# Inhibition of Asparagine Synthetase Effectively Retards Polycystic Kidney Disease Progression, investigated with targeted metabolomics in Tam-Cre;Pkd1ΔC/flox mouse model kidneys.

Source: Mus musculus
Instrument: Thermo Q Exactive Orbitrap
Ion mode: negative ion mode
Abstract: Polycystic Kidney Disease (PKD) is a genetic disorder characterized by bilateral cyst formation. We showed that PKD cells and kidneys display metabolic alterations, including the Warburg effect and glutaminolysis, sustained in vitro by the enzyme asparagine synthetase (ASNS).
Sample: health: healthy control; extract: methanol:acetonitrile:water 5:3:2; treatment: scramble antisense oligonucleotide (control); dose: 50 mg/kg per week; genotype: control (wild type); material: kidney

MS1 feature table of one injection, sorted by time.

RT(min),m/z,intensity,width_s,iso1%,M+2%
2.18,779.590,1.3e5,5,66,-
2.18,452.294,1.0e5,9,-,-
2.18,309.207,9.9e4,5,-,-
2.18,638.276,9.8e4,4,-,-
2.18,879.503,7.1e4,4,-,-
2.18,879.595,6.7e4,3,-,-
2.19,261.067,4.4e5,1,-,-
2.19,426.187,3.1e5,6,25,-
2.19,268.947,2.9e5,1,-,-
2.19,297.171,2.1e5,1,-,-
2.19,574.451,1.8e5,1,44,-
2.19,489.147,1.2e5,9,-,-
2.19,457.211,1.1e5,6,-,-
2.19,389.255,1.1e5,5,-,-
2.19,160.038,1.0e5,5,-,-
2.19,389.274,5.6e5,11,-,-
2.19,778.514,5.4e5,1,-,-
2.19,417.268,3.1e5,10,-,-
2.19,407.283,1.4e5,10,-,-
2.19,389.336,1.1e5,5,-,-
2.19,495.300,1.1e5,6,-,-
2.20,473.385,5.7e5,10,-,-
2.20,841.579,5.4e5,17,-,-
2.20,611.402,4.8e5,8,-,-
2.20,405.304,3.1e5,9,-,-
2.20,877.215,2.8e5,6,-,-
2.20,509.261,2.7e5,9,47,-
2.20,381.195,2.6e5,9,-,-
2.20,653.358,2.5e5,4,-,-
2.20,404.292,2.1e5,10,-,-
2.20,403.252,2.1e5,14,-,-
2.20,267.197,2.1e5,2,-,-
2.20,421.299,1.9e5,11,-,-
2.20,687.578,1.7e5,10,38,-
2.20,93.501,1.4e5,1,-,-
2.20,567.350,1.3e5,4,-,-
2.20,378.301,1.2e5,12,-,-
2.20,93.824,1.2e5,3,-,-
2.20,343.249,1.0e5,3,-,-
2.20,345.283,7.8e4,2,-,-
2.20,792.532,7.8e4,2,-,-
2.20,387.275,7.4e4,8,-,-
2.20,373.278,6.6e4,3,-,-
2.20,791.487,6.0e5,2,64,-
2.20,525.434,4.6e5,1,43,-
2.20,501.344,2.5e5,2,-,-
2.20,384.176,1.4e5,8,-,-
2.20,253.144,1.3e5,1,-,-
2.20,151.149,1.0e5,1,-,-
2.20,297.280,8.7e4,3,-,-
2.20,593.391,8.1e4,7,-,-
2.20,343.267,2.1e5,12,-,-
2.20,343.228,1.6e5,2,-,-
2.20,618.484,1.2e5,8,-,-
2.20,871.626,8.0e4,5,-,-
2.21,428.874,7.3e5,1,-,-
2.21,407.265,7.0e5,24,-,-
2.21,430.871,5.1e5,1,-,-
2.21,426.877,5.0e5,1,-,-
2.21,474.879,3.4e5,1,-,-
2.21,488.895,3.0e5,1,-,-
2.21,368.219,2.8e5,6,-,-
2.21,878.216,2.7e5,6,73,48
2.21,476.876,2.7e5,1,-,-
2.21,432.868,2.1e5,1,-,-
2.21,316.908,2.0e5,1,-,-
2.21,490.892,1.7e5,1,-,-
2.21,318.905,1.7e5,1,-,-
2.21,905.518,1.3e5,1,-,-
2.21,421.148,1.3e5,12,-,-
2.21,393.312,9.3e4,10,-,-
2.21,389.341,8.6e4,4,-,-
2.21,201.077,6.7e4,2,-,-
2.21,91.305,6.4e4,10,-,-
2.21,261.985,6.4e4,4,-,-
2.21,311.223,4.1e5,2,22,-
2.21,225.150,3.9e5,2,-,-
2.21,315.254,3.7e5,2,26,-
2.21,269.212,3.6e5,2,-,-
2.21,917.428,3.1e5,1,50,-
2.21,450.297,3.0e5,5,-,-
2.21,207.106,1.3e5,4,-,-
2.21,405.286,1.2e5,14,-,-
2.21,491.338,1.1e5,1,-,-
2.21,241.217,1.1e5,6,-,-
2.21,742.539,7.7e4,2,-,-
2.22,90.834,5.0e5,2,-,-
2.22,299.223,2.1e5,2,-,-
2.22,363.185,1.5e5,7,-,-
2.22,820.562,8.3e4,3,76,-
2.22,587.471,5.7e5,1,39,-
2.22,403.325,5.5e5,13,24,-
2.22,90.946,2.1e5,1,-,-
2.22,96.392,1.4e5,1,-,-
2.22,156.912,8.5e4,2,-,-
2.22,444.245,7.4e4,6,-,-
2.23,322.215,6.2e5,1,-,-
2.23,91.022,4.7e5,1,-,-
2.23,451.291,4.0e5,10,-,-
2.23,563.380,2.7e5,1,-,-
